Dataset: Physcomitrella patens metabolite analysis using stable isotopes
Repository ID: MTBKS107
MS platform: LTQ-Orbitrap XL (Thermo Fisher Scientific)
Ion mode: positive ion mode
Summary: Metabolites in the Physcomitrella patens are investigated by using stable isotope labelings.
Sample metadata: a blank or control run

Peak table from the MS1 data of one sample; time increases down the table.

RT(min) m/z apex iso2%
20.77 168.123 4.4e3 -
20.77 578.253 3.3e3 -
20.82 232.154 1.1e4 -
20.82 296.207 2.8e3 -
20.86 416.228 1.2e4 -
20.86 198.386 6.0e3 -
20.86 110.522 5.7e3 -
20.86 190.979 4.9e3 -
20.86 188.637 3.1e3 -
20.86 578.310 3.0e3 -
20.86 188.643 2.9e3 -
20.90 226.159 4.7e3 -
20.90 150.048 3.0e3 -
20.94 624.380 4.1e3 -
20.99 171.035 7.7e3 -
21.07 144.031 3.8e3 -
21.16 562.343 1.0e4 -
21.20 199.096 3.0e3 -
21.24 283.025 6.0e3 -
21.24 116.524 4.0e3 -
21.29 187.152 2.8e3 -
21.33 110.008 4.0e3 -
21.33 151.042 3.9e3 -
21.33 577.928 3.2e3 -
21.33 578.039 2.8e3 -
21.37 132.004 1.3e4 -
21.41 236.149 3.5e3 -
21.41 281.207 3.3e3 -
21.46 176.013 8.5e3 -
21.46 188.622 3.5e3 -
21.46 577.990 3.4e3 -
21.46 188.624 3.3e3 -
21.46 188.628 3.2e3 -
21.46 188.626 3.1e3 -
21.46 234.134 3.0e3 -
21.46 188.625 3.0e3 -
21.46 188.627 2.9e3 -
21.50 284.207 9.5e3 -
21.50 357.062 5.3e3 -
21.50 386.015 5.0e3 -
21.50 250.209 3.3e3 -
21.54 167.055 1.0e4 -
21.54 265.972 7.2e3 -
21.54 578.074 3.8e3 -
21.54 283.225 3.6e3 -
21.54 132.523 3.2e3 -
21.63 636.417 1.3e4 -
21.63 591.359 1.2e4 -
21.63 110.522 7.3e3 -
21.63 282.228 6.7e3 -
21.63 606.370 6.6e3 -
21.63 198.381 6.3e3 -
21.63 832.241 4.4e3 -
21.63 578.024 3.7e3 -
21.63 578.094 3.5e3 -
21.63 201.976 3.3e3 -
21.76 278.046 7.7e3 -
21.76 152.017 7.6e3 -
21.76 130.008 7.0e3 -
21.76 578.058 3.1e3 -
21.80 252.046 7.2e3 -
21.80 245.138 6.6e3 -
21.84 302.020 1.2e4 -
21.84 321.166 4.0e3 -
21.88 578.149 3.1e3 -
21.88 241.074 2.8e3 -
21.93 266.233 6.6e3 -
21.93 237.019 5.7e3 -
21.93 198.378 4.0e3 -
21.97 184.112 3.2e3 -
21.97 230.985 2.8e3 -
22.01 622.365 6.7e3 -
22.01 680.443 3.4e3 -
22.06 144.138 3.1e3 -
22.06 287.889 2.9e3 -
22.10 290.160 7.3e3 -
22.10 100.112 6.5e3 -
22.14 278.178 3.2e3 -
22.19 110.522 4.6e3 -
22.23 330.191 7.7e3 -
22.23 328.233 5.0e3 -
22.23 302.160 3.1e3 -
22.36 116.107 4.0e3 -
22.44 264.163 2.9e3 -
22.49 292.212 1.1e4 -
22.53 110.522 4.8e3 -
22.57 694.386 3.1e3 -
22.66 370.226 9.2e3 -
22.66 265.168 4.7e3 -
22.66 155.122 3.6e3 -
22.70 478.279 5.5e3 -
22.70 578.120 3.8e3 -
22.70 152.017 3.5e3 -
22.70 264.181 2.9e3 -
22.70 578.092 2.9e3 -
22.70 287.149 2.8e3 -
22.70 305.215 2.8e3 -
22.79 586.333 4.6e3 -
22.88 278.160 7.3e3 -
22.88 372.259 4.3e3 -
